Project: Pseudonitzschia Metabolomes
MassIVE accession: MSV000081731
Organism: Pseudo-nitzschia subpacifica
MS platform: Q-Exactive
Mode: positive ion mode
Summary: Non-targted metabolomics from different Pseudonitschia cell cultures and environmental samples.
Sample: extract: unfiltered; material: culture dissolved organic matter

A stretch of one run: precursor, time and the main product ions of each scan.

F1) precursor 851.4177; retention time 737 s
strong (>30%): 555.222 783.431
medium (5-30%): 270.986 329.027
weak (<5%): 148.926 198.965 273.180 288.996 345.023

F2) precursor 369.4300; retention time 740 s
strong (>30%): 324.326 369.429
weak (<5%): 86.097 95.085

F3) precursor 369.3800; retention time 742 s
strong (>30%): 324.326 369.384
weak (<5%): 85.101 86.097

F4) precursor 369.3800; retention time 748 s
strong (>30%): 324.326 369.384
weak (<5%): 85.101 86.097 95.086

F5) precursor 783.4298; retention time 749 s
strong (>30%): 555.221 783.431
medium (5-30%): 270.986 273.180 329.028
weak (<5%): 198.965 228.975 286.980 288.996 453.283

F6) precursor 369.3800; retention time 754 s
strong (>30%): 324.326 369.384
weak (<5%): 85.101 86.097

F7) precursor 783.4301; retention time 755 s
strong (>30%): 555.222 783.431
medium (5-30%): 270.986 273.180 329.028
weak (<5%): 182.969 198.964 286.980 288.997 453.283

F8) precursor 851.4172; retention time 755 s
strong (>30%): 555.221 783.431
medium (5-30%): 270.986 329.028
weak (<5%): 148.926 198.965 273.181 286.981 288.997

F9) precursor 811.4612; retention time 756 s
strong (>30%): 811.460
medium (5-30%): 198.975 270.986 329.028 555.225 583.254
weak (<5%): 316.957 387.966 443.393 491.024

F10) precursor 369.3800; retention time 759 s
strong (>30%): 324.326 369.384
weak (<5%): 86.096

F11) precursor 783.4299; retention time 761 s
strong (>30%): 555.222 783.431
medium (5-30%): 270.986 273.180 329.027
weak (<5%): 198.965 228.975 286.980 288.997 453.280

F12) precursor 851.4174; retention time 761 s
strong (>30%): 555.222 783.431
medium (5-30%): 270.986 273.180 329.028
weak (<5%): 148.926 198.965 286.984 288.996 345.022

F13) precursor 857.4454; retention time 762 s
strong (>30%): 555.221 857.446
medium (5-30%): 270.986 329.028 347.195 629.237
weak (<5%): 273.181 286.981 288.997 721.489

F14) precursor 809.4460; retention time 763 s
strong (>30%): 809.447
medium (5-30%): 270.987 329.027 555.222 581.237
weak (<5%): 91.929 288.996 299.196 367.090 583.434

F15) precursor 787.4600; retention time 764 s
strong (>30%): 561.449
medium (5-30%): 325.236 351.253 787.450
weak (<5%): 75.874 269.912 373.134 649.688

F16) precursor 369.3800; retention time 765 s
strong (>30%): 324.326 369.384
weak (<5%): 85.101 86.096

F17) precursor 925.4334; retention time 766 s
strong (>30%): 555.222 857.447
medium (5-30%): 270.985 329.027 629.240
weak (<5%): 174.845 273.180 345.024 347.197 472.874

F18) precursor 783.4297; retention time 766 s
strong (>30%): 555.221 783.431
medium (5-30%): 270.986 273.180 329.028
weak (<5%): 198.965 228.975 286.979 288.996 453.282

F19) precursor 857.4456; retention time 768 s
strong (>30%): 555.221 857.446
medium (5-30%): 270.986 329.028 347.196 629.238
weak (<5%): 198.965 273.181 286.981 288.995

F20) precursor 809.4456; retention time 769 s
strong (>30%): 555.223 809.447
medium (5-30%): 270.986 329.027 581.238
weak (<5%): 198.966 273.182 288.996 299.196 690.990

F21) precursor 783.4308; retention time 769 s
strong (>30%): 555.222 783.431
medium (5-30%): 270.986 273.180 329.028
weak (<5%): 198.965 228.975 286.980 288.996 453.283

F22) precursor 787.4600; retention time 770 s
strong (>30%): 561.450
medium (5-30%): 325.234 351.252 787.454
weak (<5%): 91.928 230.995 353.957 577.267 606.425 770.330

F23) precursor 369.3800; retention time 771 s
strong (>30%): 324.326 369.384
weak (<5%): 85.101 86.096

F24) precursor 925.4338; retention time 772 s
strong (>30%): 555.221 857.447
medium (5-30%): 270.987 329.027 629.234
weak (<5%): 198.964 251.969 252.978 288.995 347.195

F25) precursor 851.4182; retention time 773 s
strong (>30%): 555.223 783.431
medium (5-30%): 164.921 270.986 273.180 329.027
weak (<5%): 198.964 232.908 288.996

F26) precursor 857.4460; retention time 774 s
strong (>30%): 555.222 857.447
medium (5-30%): 270.986 329.028 347.196 629.237
weak (<5%): 198.965 273.180 286.981 288.996

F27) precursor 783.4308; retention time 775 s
strong (>30%): 555.222 783.431
medium (5-30%): 270.986 273.181 329.028
weak (<5%): 164.921 198.965 232.908 286.981 288.995

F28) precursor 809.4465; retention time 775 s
strong (>30%): 809.446
medium (5-30%): 270.985 329.028 555.222 581.238
weak (<5%): 198.965 273.181 286.982 288.997 299.195

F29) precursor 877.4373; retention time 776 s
strong (>30%): 809.447
medium (5-30%): 270.985 329.028 555.220 575.189 581.238 629.238
weak (<5%): 228.975 288.996 791.263

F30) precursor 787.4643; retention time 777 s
strong (>30%): 561.450
medium (5-30%): 325.235 351.252 577.267 787.462
weak (<5%): 91.927 103.112 230.995 285.243 551.250

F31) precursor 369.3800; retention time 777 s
strong (>30%): 324.326 369.384
weak (<5%): 85.101 86.097

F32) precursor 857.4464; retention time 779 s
strong (>30%): 555.222 857.447
medium (5-30%): 270.986 329.028 347.196 629.238 631.428
weak (<5%): 198.965 273.180 288.996

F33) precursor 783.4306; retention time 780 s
strong (>30%): 555.222 783.431
medium (5-30%): 164.921 270.986 273.181 329.028
weak (<5%): 198.964 232.908 288.997 453.284

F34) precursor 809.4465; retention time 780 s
strong (>30%): 555.222 809.446
medium (5-30%): 270.986 329.028 581.237
weak (<5%): 198.964 273.181 286.981 288.995 299.197

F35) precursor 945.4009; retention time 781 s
strong (>30%): 575.188 809.443 877.415
medium (5-30%): 148.926 270.986 329.029 345.023 555.222 629.240
weak (<5%): 347.196

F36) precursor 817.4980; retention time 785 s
strong (>30%): 198.974 817.496
medium (5-30%): 160.998 216.986
weak (<5%): 90.977 124.938 176.993 461.210 617.458 749.580

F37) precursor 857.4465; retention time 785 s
strong (>30%): 555.222 857.447
medium (5-30%): 270.986 329.028 629.237
weak (<5%): 198.966 233.141 288.997 347.196 636.475

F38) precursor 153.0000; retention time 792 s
strong (>30%): 89.002 98.007 111.968 129.979
medium (5-30%): 88.004 88.953 100.014 112.018 117.960 135.970
